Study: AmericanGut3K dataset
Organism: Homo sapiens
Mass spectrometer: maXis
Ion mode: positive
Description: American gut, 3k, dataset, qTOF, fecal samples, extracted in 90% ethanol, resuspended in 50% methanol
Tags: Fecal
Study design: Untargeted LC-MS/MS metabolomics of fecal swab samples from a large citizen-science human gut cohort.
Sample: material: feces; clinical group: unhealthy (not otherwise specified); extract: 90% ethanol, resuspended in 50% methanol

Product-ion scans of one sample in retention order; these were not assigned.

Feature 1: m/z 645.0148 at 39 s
216.9514 22
254.9200 17
289.9991 13
303.0317 15
319.2079 12
357.2413 25
476.9804 20
493.0377 13
502.5475 11
518.0032 13
560.9769 15
602.5554 15
604.3027 13
608.8035 20
620.2036 11
642.0238 16
642.1129 20
645.0125 100

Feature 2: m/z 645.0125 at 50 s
210.1154 31
212.9113 31
221.0403 33
258.9801 28
270.9778 46
290.9161 31
388.8725 32
439.2366 25
442.9274 26
461.9758 35
462.8615 24
465.9255 31
480.4160 40
502.1711 31
524.8047 24
546.8990 22
558.1861 33
562.0278 26
564.0004 40
570.7280 24
582.0266 37
583.0297 35
586.9626 25
602.0237 50
621.8557 36
641.5107 44
643.2661 25
645.0191 100

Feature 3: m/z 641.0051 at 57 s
83.0203 27
111.0119 24
246.9819 40
249.9848 30
390.9413 26
391.9930 37
397.3860 24
459.1046 24
482.0630 30
501.7329 36
501.9612 23
511.0396 26
521.1226 37
525.5717 29
542.0361 31
544.7714 49
549.8821 34
564.2057 44
580.8300 31
581.9911 24
592.0600 24
593.9915 29
599.9510 23
602.0265 100
622.0362 31
633.8107 43

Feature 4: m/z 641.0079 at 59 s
191.9623 32
297.7894 30
327.9961 37
331.1663 22
357.9824 34
364.9561 16
423.1644 17
453.9820 32
463.2047 16
473.9974 32
476.0971 18
495.9138 25
520.0010 24
536.0106 24
574.0291 21
602.0283 21
603.0220 31
623.0423 33
641.0048 100

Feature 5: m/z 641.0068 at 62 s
190.8780 21
208.0023 28
227.9526 32
321.0798 23
344.2062 37
373.9648 38
387.9660 24
409.6585 33
422.9426 40
440.9644 23
466.8880 21
483.7722 32
517.8793 17
541.0228 22
544.4065 23
552.9776 18
556.9855 34
558.0016 22
566.9017 25
581.9857 17
593.2385 39
595.9721 20
597.9664 17
600.0418 24
602.0179 82
603.3326 20
641.0049 100

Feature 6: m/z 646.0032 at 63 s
255.1036 2
328.7696 6
476.7724 3
493.7564 3
511.2325 3
552.9387 2
580.7735 4
584.9172 2
587.8140 4
642.9017 3
643.9546 16
644.0117 100
646.0074 4

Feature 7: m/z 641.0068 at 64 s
245.9310 73
246.9208 60
387.0557 45
417.0109 58
462.9609 43
477.9856 40
539.8229 73
550.7448 50
582.0147 70
583.1891 100
594.9499 45
597.0428 75
602.0300 73
622.0245 73
632.9656 50
641.0101 83

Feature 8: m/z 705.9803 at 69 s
86.0963 10
152.9482 8
209.0655 8
246.9862 9
260.9729 9
312.9995 8
314.9352 8
333.9567 17
338.7982 8
344.0772 9
352.3077 7
423.1666 9
447.0940 7
456.0722 9
487.1954 10
493.3737 8
506.8471 10
508.9131 10
568.7433 8
602.0242 9
603.0314 7
607.3654 8
608.3375 9
611.0998 7
625.8497 9
644.0079 100
645.0078 24
705.9894 32

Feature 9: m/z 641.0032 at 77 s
181.0248 18
205.0444 13
210.9240 15
225.9533 16
229.9229 30
230.0122 17
312.9072 18
332.1681 24
371.9694 20
373.9572 16
395.9734 19
426.1910 21
444.2722 25
528.6965 18
538.8248 13
540.0104 17
543.0091 14
551.0492 13
554.6938 16
582.0150 50
582.3489 30
583.0167 16
598.2972 21
602.0307 100
603.0170 19
609.9879 13
621.0012 16
638.7096 17

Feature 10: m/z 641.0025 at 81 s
181.9151 23
193.0331 15
206.9692 19
227.9277 17
267.9375 18
275.0253 22
314.2325 31
331.9605 14
339.2202 15
353.9596 24
394.9689 20
455.9708 13
457.0074 27
475.9920 17
500.2603 28
527.1932 31
538.6703 26
582.0127 14
602.0222 78
603.0076 13
607.3555 18
625.7014 20
641.0020 100

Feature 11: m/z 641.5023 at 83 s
204.9738 31
205.0147 54
211.0274 42
215.0584 25
287.9471 33
288.9354 32
307.7933 38
309.9450 31
332.9966 25
372.8899 29
453.1020 38
453.8379 28
455.9984 35
466.0234 25
468.7838 28
471.8976 43
493.0903 31
507.9824 43
513.9484 36
551.8949 31
587.0006 39
589.0270 44
602.0142 58
617.8290 53
637.9651 26
638.9885 61
641.5005 100

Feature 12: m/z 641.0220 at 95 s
190.0323 38
317.9842 35
327.9578 23
328.9496 14
345.0641 16
373.9654 25
376.9631 20
402.0542 29
408.8701 14
415.9889 19
417.8731 19
461.0772 19
539.9866 19
540.0128 20
541.9858 15
555.7939 15
582.0167 27
601.5553 19
601.9512 14
602.0135 100
606.0404 16
631.0099 19
634.9271 18

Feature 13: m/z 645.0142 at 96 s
248.9865 22
300.1386 20
311.0753 21
340.7632 22
383.0496 27
423.0865 34
436.9171 26
443.8740 25
457.9892 25
492.1565 18
513.8263 36
540.4446 22
564.9413 28
578.9149 35
583.0230 27
601.9603 24
602.0062 20
622.0387 27
629.6171 21
632.9506 18
637.9578 19
639.9772 19
640.6528 19
642.0063 58
645.0102 100

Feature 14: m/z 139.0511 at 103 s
79.0179 8
116.9625 7
126.0449 13
139.0530 100

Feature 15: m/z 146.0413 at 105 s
114.9559 11
115.0053 15
119.9750 9
126.0433 28
133.0168 10
133.0361 35
135.0504 14
146.0400 100

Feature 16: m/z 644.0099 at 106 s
222.0306 4
350.9624 4
357.1113 3
374.8007 3
374.8860 3
393.9714 3
422.1246 4
450.0169 3
486.5722 5
505.5826 6
510.9283 3
514.0690 3
538.0204 3
551.5779 4
554.0151 4
562.9180 3
582.0244 5
583.0088 2
586.8711 4
599.9389 3
602.0252 21
622.0403 4
641.0014 24
641.5139 4
642.2455 3
644.0102 100

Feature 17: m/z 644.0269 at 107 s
125.9950 16
189.9547 12
212.8681 21
310.9471 15
363.0577 19
391.9745 21
408.4102 22
418.9980 16
432.0201 16
433.5291 17
486.8158 23
489.0392 12
503.1571 15
522.4058 14
528.1342 13
553.1135 17
557.0901 12
559.0348 12
561.9934 14
564.2983 11
582.0031 15
601.9099 14
601.9794 11
602.0373 44
619.9832 22
626.2234 15
641.0057 100
641.4926 11

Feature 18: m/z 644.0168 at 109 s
122.9905 44
204.9722 38
205.1211 38
228.9686 31
247.9333 44
248.9359 42
254.9182 31
269.9295 39
285.9458 56
300.9862 31
307.9556 36
313.0882 39
325.0053 31
355.9873 36
508.8896 31
516.9989 33
518.0192 55
561.1507 41
562.0106 48
586.1140 33
587.6523 41
602.0218 92
619.9241 42
623.0969 52
640.5812 53
640.9622 61
641.0044 100
641.5020 31

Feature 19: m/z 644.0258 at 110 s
85.0331 20
241.0853 18
267.9793 17
279.1412 31
311.9450 18
334.0005 22
354.9524 19
356.8921 27
362.8824 17
384.7958 17
396.9514 23
398.7510 21
401.8631 21
441.1058 18
457.9890 22
461.2531 21
513.9523 18
561.9952 20
582.0178 18
587.0854 19
600.5037 23
602.0264 93
603.0381 18
604.8753 17
624.8933 18
641.0045 100
641.5124 22
641.7612 20

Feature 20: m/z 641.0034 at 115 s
212.9371 29
253.1021 35
257.1057 40
271.9233 32
289.9434 32
309.9352 40
311.9430 27
331.9492 39
358.2055 29
377.0146 31
397.9467 32
421.0226 37
457.5554 52
458.2001 55
461.8790 53
465.6529 47
518.0129 27
519.9777 37
532.9847 52
556.0111 32
573.6993 45
582.0035 81
591.3264 50
594.8043 34
602.0286 100
622.0286 32
624.9906 32

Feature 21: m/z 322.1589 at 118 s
136.0724 4
142.0158 4
148.0392 4
182.0789 3
201.0241 4
203.0679 5
218.0129 4
245.0347 4
252.8763 4
297.0275 4
302.3358 4
303.0857 4
303.1391 100
304.1543 8
305.1468 9
320.1321 7

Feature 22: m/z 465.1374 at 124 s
142.0587 5
219.1243 7
233.0911 5
241.9937 4
265.0956 4
272.0839 4
287.8776 4
293.2050 7
296.8659 5
305.1527 11
307.1281 4
307.1592 4
330.1711 5
359.1760 5
361.0634 4
368.7398 7
369.1331 6
441.1898 4
444.1002 7
444.8720 5
463.3084 4
465.1381 100

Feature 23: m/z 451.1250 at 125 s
128.0622 8
151.0222 5
154.0053 4
160.1208 5
188.1268 6
190.0804 4
195.0787 5
202.0990 5
223.1157 6
239.0823 5
259.9893 6
271.1562 7
292.1864 6
297.0972 9
300.0938 7
331.1736 5
337.2007 5
346.1733 5
360.8773 6
380.0255 7
405.2182 8
408.2201 5
422.4101 5
436.1551 10
444.9816 7
449.1288 9
449.2493 5
451.1215 100

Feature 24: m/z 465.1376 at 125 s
143.0340 8
193.0518 8
195.0802 9
225.0010 4
237.0762 12
251.0290 5
262.8520 8
309.2168 7
313.9471 6
344.0332 4
362.8086 4
394.2145 4
421.1632 5
424.2438 6
443.9818 4
445.1267 4
463.1179 6
465.1364 100

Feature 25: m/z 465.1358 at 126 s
89.0626 9
155.0686 6
165.0076 12
191.9438 10
195.0597 4
196.0669 8
217.0672 7
228.8642 5
261.0083 6
262.0546 7
272.9773 7
313.0746 5
330.9956 8
332.1802 9
337.1935 6
354.0800 7
371.1700 5
375.0139 6
378.8604 8
382.1539 8
384.0677 9
402.0859 9
415.1066 5
444.0861 10
445.2344 8
449.0685 6
462.2041 9
465.1389 100

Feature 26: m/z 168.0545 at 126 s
84.9594 10
103.0217 5
104.0305 5
126.0430 14
134.9944 3
135.0457 9
137.0692 7
139.0482 7
148.0583 18
168.0553 100

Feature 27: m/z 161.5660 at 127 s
81.0161 23
89.0623 20
100.9980 15
104.0270 18
113.0342 20
117.1117 19
126.0451 100
135.0516 20
139.0491 78
148.0577 64
151.0235 15

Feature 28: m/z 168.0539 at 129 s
85.9714 2
100.9888 2
117.0406 2
125.9881 4
126.0438 6
132.0435 2
135.0516 2
139.0508 14
141.0470 2
144.0010 2
146.0367 3
148.0563 16
151.0284 2
155.0468 4
160.9887 2
162.0083 2
168.0537 100

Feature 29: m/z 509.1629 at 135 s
81.0343 10
93.0705 9
139.0352 7
159.9082 8
162.0955 9
195.0621 9
205.0712 7
230.0814 7
262.9764 7
283.1783 9
294.1258 8
295.1024 10
324.1147 6
349.1816 6
372.0476 5
383.1114 8
389.1759 7
398.2164 6
415.1541 6
420.9539 6
447.0209 5
448.1898 9
466.5651 6
480.0218 7
490.1819 6
494.1629 9
507.1531 14
509.1659 100

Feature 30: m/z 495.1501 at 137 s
134.1031 3
142.9363 4
168.9852 3
179.9540 3
221.0757 3
227.0188 3
357.0826 2
362.9847 4
363.2023 2
372.9181 3
375.1974 12
384.1935 2
385.0051 2
405.0170 2
405.4345 5
415.1930 6
425.1568 2
429.2691 2
430.1488 3
433.2451 3
437.1205 3
437.7703 5
479.8480 3
485.9023 3
492.1682 2
493.1374 5
493.2294 4
495.1477 100

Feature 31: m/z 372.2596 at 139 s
89.0622 13
100.9692 8
108.0414 6
133.0879 20
177.1134 12
182.9647 8
197.1307 7
198.9579 7
201.0145 8
219.0405 6
222.0800 7
249.1731 6
249.9379 9
275.0903 10
283.1771 8
284.9207 6
296.0666 8
299.2587 6
321.1678 7
327.0282 7
327.1973 44
328.2002 7
348.0159 10
348.9986 6
349.0764 7
355.9527 7
358.0099 15
372.2585 100

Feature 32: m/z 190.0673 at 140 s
81.0686 1
90.0145 2
117.0904 2
126.0431 12
129.0732 3
131.0232 3
139.0506 11
143.9606 1
145.0153 2
148.0551 12
152.0564 7
155.0432 3
159.0329 2
161.0649 41
162.0623 2
163.0241 5
165.9785 1
167.9766 3
168.0568 9
171.0505 2
190.0674 100

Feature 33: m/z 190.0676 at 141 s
112.8786 1
113.0391 3
117.0380 5
126.0429 5
138.8413 3
139.0294 5
139.0512 9
144.0419 4
148.0538 4
148.9805 3
152.0624 4
153.0522 2
155.0469 3
161.0658 19
162.0768 4
168.0506 7
190.0674 100

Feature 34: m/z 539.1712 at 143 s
142.9378 4
169.9658 4
182.0835 7
187.1140 4
204.0945 5
219.0714 7
221.1370 7
222.1104 3
234.1438 4
239.0915 6
243.1179 7
245.0022 11
255.0776 7
258.1122 6
298.0325 3
299.0782 5
321.1981 5
329.1198 6
338.9703 7
341.0361 4
401.2388 4
419.2265 8
421.1088 4
439.1373 5
507.5037 7
536.2303 4
537.1628 5
539.1761 100

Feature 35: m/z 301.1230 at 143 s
90.0634 5
107.0836 7
143.1210 6
171.0827 10
212.9498 4
233.0419 4
243.0895 6
249.0544 5
251.0774 7
279.9449 8
283.1632 7
285.1197 9
299.1915 5
301.1271 100

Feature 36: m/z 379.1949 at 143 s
261.1311 5
319.1369 18
320.1392 7
377.0585 4
377.1420 100

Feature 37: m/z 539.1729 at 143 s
79.0568 3
100.1098 2
109.0956 2
140.0660 7
148.1184 2
177.1135 2
179.1076 3
192.8900 2
212.0454 3
217.1105 3
232.0805 2
283.0722 2
295.9518 2
315.0312 2
339.0601 2
348.1588 3
350.0869 2
368.1444 3
375.1992 2
386.1545 3
419.2276 12
420.2268 5
437.2434 6
438.0159 2
439.1086 2
439.2431 4
449.9321 3
539.1745 100

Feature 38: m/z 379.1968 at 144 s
151.0707 3
151.9787 2
181.0849 3
233.0933 3
247.9313 2
261.1260 3
299.0921 2
319.1364 16
320.1437 5
334.7953 2
337.0441 2
347.1615 3
376.0805 2
377.1407 100
379.1965 32

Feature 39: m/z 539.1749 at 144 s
85.0217 3
140.0646 4
156.1003 2
161.9573 2
168.0801 3
172.0868 3
183.1084 4
185.1208 2
211.0580 3
230.9675 2
233.1492 2
251.9554 2
261.1317 3
273.1009 3
288.8394 3
303.1361 3
343.9323 5
393.1352 3
396.7190 3
415.0383 2
419.2237 14
453.0131 3
467.9773 3
479.2546 3
497.5110 3
521.2061 2
537.1953 3
539.1748 100

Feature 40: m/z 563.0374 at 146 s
129.0670 8
141.0183 6
148.1199 6
148.9857 7
149.0666 6
195.1198 8
224.1323 6
231.0506 7
239.0809 6
249.1302 10
254.1166 6
261.8286 7
271.0387 6
272.0317 6
293.0129 100
293.1202 6
294.0143 21
295.0061 16
311.0248 12
360.9169 9
375.0748 9
396.1022 7
417.3273 10
420.1394 7
450.9482 7
490.9403 6
512.1962 6
561.1935 6

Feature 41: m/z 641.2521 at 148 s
89.0587 15
90.0617 4
133.0849 23
156.0092 12
177.1151 3
195.1233 2
221.1322 3
271.0323 17
272.0386 3
283.1733 3
371.2272 100
372.2316 15
373.2364 3

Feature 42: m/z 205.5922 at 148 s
92.0487 3
97.9374 4
122.0431 5
124.9892 4
135.0497 5
137.0077 5
139.0521 22
142.9403 7
144.9949 4
145.0182 14
148.0573 5
150.0242 5
156.0171 9
161.0140 5
161.0646 66
163.0261 9
164.0641 4
171.0376 3
172.1441 4
174.0684 4
181.0394 10
182.0680 6
183.0781 100
184.0734 5
186.9497 4
189.0409 11
189.9971 3
190.0452 4

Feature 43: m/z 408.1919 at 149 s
349.1833 45
350.1849 8
408.1919 100

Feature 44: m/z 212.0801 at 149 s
82.9734 2
117.0398 3
126.0411 7
130.9621 2
131.9359 2
133.0161 3
134.0178 3
139.0504 12
140.0492 4
145.0173 2
146.0211 2
146.0417 2
147.0372 3
148.0589 3
161.0636 20
163.0277 2
168.0553 3
174.0732 5
177.0625 2
179.0029 2
181.0338 3
181.0635 6
183.0803 35
190.0676 3
195.1019 3
197.1784 2
207.0563 6
212.0808 100

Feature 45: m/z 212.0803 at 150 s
74.9742 2
97.1026 3
115.0069 2
115.0174 3
126.0419 7
133.0821 2
135.0499 3
139.0535 10
146.0445 3
147.1187 3
148.0529 5
149.0587 3
152.0589 5
155.0426 3
161.0643 14
164.0298 3
167.0176 2
171.0298 3
174.0741 7
178.9985 2
181.0343 3
183.0768 36
184.0769 2
184.1585 2
189.0374 5
190.0696 7
207.0484 3
212.0799 100

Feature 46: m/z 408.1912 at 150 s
349.1829 54
350.1867 9
351.1899 3
408.1920 100

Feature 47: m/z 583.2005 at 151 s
82.9889 5
87.0432 9
133.1023 6
160.1167 5
165.1368 7
230.9261 5
236.0501 5
248.9159 5
279.1304 5
304.9697 6
327.1324 5
354.0473 7
360.1157 5
388.7980 5
404.1206 5
426.9475 5
435.2149 5
437.4928 6
463.2542 14
464.2652 7
468.9666 6
475.5154 8
483.2807 7
512.9805 6
545.1674 6
558.0142 11
563.7863 5
583.2032 100

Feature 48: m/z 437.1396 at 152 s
100.9882 5
121.1022 9
158.9924 5
163.0749 7
177.0380 12
181.0561 8
183.1075 5
207.0523 9
225.1200 5
247.0849 12
249.0459 4
255.0583 6
255.1112 8
259.9691 4
265.0742 5
274.1096 4
297.1491 5
304.1151 5
305.1705 5
306.0973 6
335.1302 4
375.1423 5
397.7735 4
398.0637 7
410.1577 7
412.0766 10
435.2145 16
437.1357 100

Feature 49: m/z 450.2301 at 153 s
162.0522 68
175.0089 56
201.1176 42
207.0572 48
219.0519 72
223.1149 74
245.1537 68
268.0106 50
268.1350 48
269.0403 44
289.0109 40
309.1503 40
359.2485 40
371.1527 44
383.1620 52
387.0705 54
393.1511 42
393.3581 68
395.2245 40
402.9551 54
408.1990 44
410.4533 44
421.2981 40
423.1642 52
429.0940 54
430.2615 68
448.2012 100
450.2322 98

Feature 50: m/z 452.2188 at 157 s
393.2089 63
394.2141 9
452.2184 100

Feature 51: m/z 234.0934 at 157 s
126.0414 6
131.0534 4
133.0335 4
135.0503 4
137.9639 4
139.0487 16
141.0478 3
146.0396 14
147.0385 7
152.0633 12
161.0630 21
163.0269 5
168.0533 6
174.0685 7
176.9804 4
181.0354 5
183.0775 24
184.0762 5
190.0415 3
190.0623 5
195.0627 5
196.0872 5
205.0925 14
206.0947 5
215.0569 4
223.0258 3
226.1194 3
234.0946 100
